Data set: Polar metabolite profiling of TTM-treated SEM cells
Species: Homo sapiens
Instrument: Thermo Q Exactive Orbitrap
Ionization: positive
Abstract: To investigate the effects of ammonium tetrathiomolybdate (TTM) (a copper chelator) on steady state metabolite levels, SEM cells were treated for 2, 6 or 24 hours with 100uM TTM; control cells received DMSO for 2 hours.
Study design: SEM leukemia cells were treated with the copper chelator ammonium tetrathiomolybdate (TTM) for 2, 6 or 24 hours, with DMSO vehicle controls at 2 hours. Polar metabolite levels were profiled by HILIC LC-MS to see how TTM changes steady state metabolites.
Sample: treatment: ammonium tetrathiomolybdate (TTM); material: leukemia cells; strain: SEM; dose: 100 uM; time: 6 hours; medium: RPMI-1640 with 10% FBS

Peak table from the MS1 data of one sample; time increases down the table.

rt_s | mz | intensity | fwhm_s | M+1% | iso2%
252 | 158.191 | 4.6e5 | 46 | - | -
252 | 182.093 | 1.4e5 | 14 | - | -
252 | 260.113 | 1.3e5 | 9 | - | -
252 | 100.076 | 1.1e5 | 28 | - | -
252 | 222.077 | 1.0e5 | 6 | - | -
253 | 224.056 | 6.2e5 | 38 | - | -
253 | 221.056 | 3.4e5 | 20 | - | -
253 | 194.082 | 1.7e5 | 10 | - | -
253 | 205.065 | 1.5e5 | 17 | - | -
253 | 199.181 | 1.0e5 | 22 | - | -
253 | 281.140 | 9.9e4 | 25 | - | -
253 | 448.364 | 9.5e4 | 8 | - | -
255 | 241.155 | 4.8e5 | 18 | - | -
255 | 443.042 | 1.1e5 | 16 | - | -
255 | 274.275 | 1.0e5 | 15 | - | -
255 | 384.296 | 9.8e4 | 9 | - | -
256 | 122.060 | 3.8e5 | 20 | - | -
256 | 135.056 | 1.6e5 | 28 | - | -
256 | 309.109 | 1.1e5 | 21 | - | -
257 | 130.063 | 1.4e5 | 10 | - | -
257 | 264.079 | 1.3e5 | 30 | - | -
257 | 277.201 | 1.0e5 | 23 | - | -
257 | 201.059 | 1.0e5 | 6 | - | -
257 | 142.087 | 9.0e4 | 8 | - | -
257 | 358.369 | 8.9e4 | 11 | - | -
259 | 414.030 | 5.8e5 | 64 | - | -
259 | 128.071 | 1.6e5 | 76 | - | -
259 | 119.061 | 1.2e5 | 30 | - | -
259 | 229.091 | 1.1e5 | 18 | - | -
259 | 368.426 | 1.1e5 | 12 | - | -
259 | 164.071 | 1.0e5 | 10 | - | -
260 | 221.122 | 6.0e5 | 48 | - | -
260 | 159.077 | 9.0e4 | 11 | - | -
262 | 182.045 | 3.2e5 | 39 | - | -
262 | 871.946 | 1.7e5 | 66 | - | -
262 | 184.109 | 1.5e5 | 55 | - | -
262 | 265.082 | 1.4e5 | 20 | - | -
262 | 156.139 | 1.4e5 | 62 | - | -
263 | 200.056 | 8.9e5 | 72 | - | -
263 | 442.039 | 4.7e5 | 51 | - | -
263 | 336.110 | 1.0e5 | 15 | - | -
264 | 328.140 | 3.9e5 | 44 | - | -
264 | 229.155 | 1.5e5 | 25 | - | -
265 | 89.997 | 7.0e5 | 36 | - | -
265 | 810.058 | 1.6e5 | 47 | - | -
265 | 160.043 | 1.3e5 | 18 | - | -
265 | 243.062 | 1.2e5 | 37 | - | -
265 | 188.112 | 1.2e5 | 24 | - | -
265 | 116.107 | 9.0e4 | 9 | - | -
266 | 117.066 | 2.8e5 | 16 | - | -
266 | 202.108 | 2.8e5 | 56 | - | -
266 | 246.170 | 1.5e5 | 26 | - | -
266 | 166.070 | 1.3e5 | 18 | - | -
266 | 261.109 | 1.0e5 | 15 | - | -
267 | 136.063 | 1.0e5 | 23 | - | -
267 | 318.119 | 1.0e5 | 10 | - | -
267 | 245.096 | 9.1e4 | 36 | - | -
268 | 202.085 | 2.0e5 | 15 | - | -
268 | 108.068 | 1.1e5 | 29 | - | -
268 | 140.035 | 9.6e4 | 8 | - | -
270 | 186.088 | 5.7e5 | 17 | - | -
270 | 396.981 | 2.6e5 | 33 | - | -
271 | 417.998 | 2.4e5 | 51 | - | -
271 | 90.109 | 2.3e5 | 49 | - | -
271 | 108.045 | 2.2e5 | 21 | - | -
271 | 143.076 | 1.9e5 | 18 | - | -
271 | 90.107 | 1.7e5 | 64 | - | -
271 | 331.003 | 1.0e5 | 9 | - | -
271 | 196.127 | 9.9e4 | 14 | - | -
272 | 103.501 | 1.9e5 | 63 | - | -
272 | 301.103 | 8.9e4 | 16 | - | -
273 | 128.102 | 6.2e5 | 38 | - | -
274 | 152.108 | 1.8e5 | 15 | - | -
274 | 190.098 | 1.2e5 | 24 | - | -
274 | 424.365 | 1.0e5 | 9 | - | -
274 | 86.060 | 8.9e4 | 10 | - | -
275 | 103.054 | 3.1e5 | 20 | - | -
275 | 140.080 | 1.5e5 | 35 | - | -
275 | 291.253 | 1.1e5 | 17 | - | -
275 | 814.632 | 9.3e4 | 10 | - | -
276 | 233.093 | 2.3e5 | 49 | - | -
276 | 199.117 | 1.2e5 | 24 | - | -
278 | 111.081 | 4.9e5 | 36 | - | -
278 | 414.044 | 3.8e5 | 62 | - | -
279 | 379.973 | 3.3e5 | 48 | - | -
279 | 206.045 | 1.7e5 | 26 | - | -
279 | 110.060 | 9.6e4 | 7 | - | -
280 | 150.027 | 8.9e4 | 14 | - | -
281 | 185.084 | 2.3e5 | 23 | - | -
281 | 395.996 | 1.1e5 | 35 | - | -
281 | 277.201 | 1.1e5 | 9 | - | -
281 | 176.106 | 9.4e4 | 12 | - | -
282 | 211.089 | 1.0e5 | 18 | - | -
283 | 89.996 | 5.9e5 | 61 | - | -
283 | 813.977 | 5.4e5 | 61 | - | -
283 | 185.101 | 2.4e5 | 29 | - | -
283 | 90.218 | 1.1e5 | 46 | - | -
283 | 148.061 | 9.9e4 | 15 | - | -
285 | 119.061 | 1.1e5 | 7 | - | -
286 | 124.076 | 1.1e5 | 12 | - | -
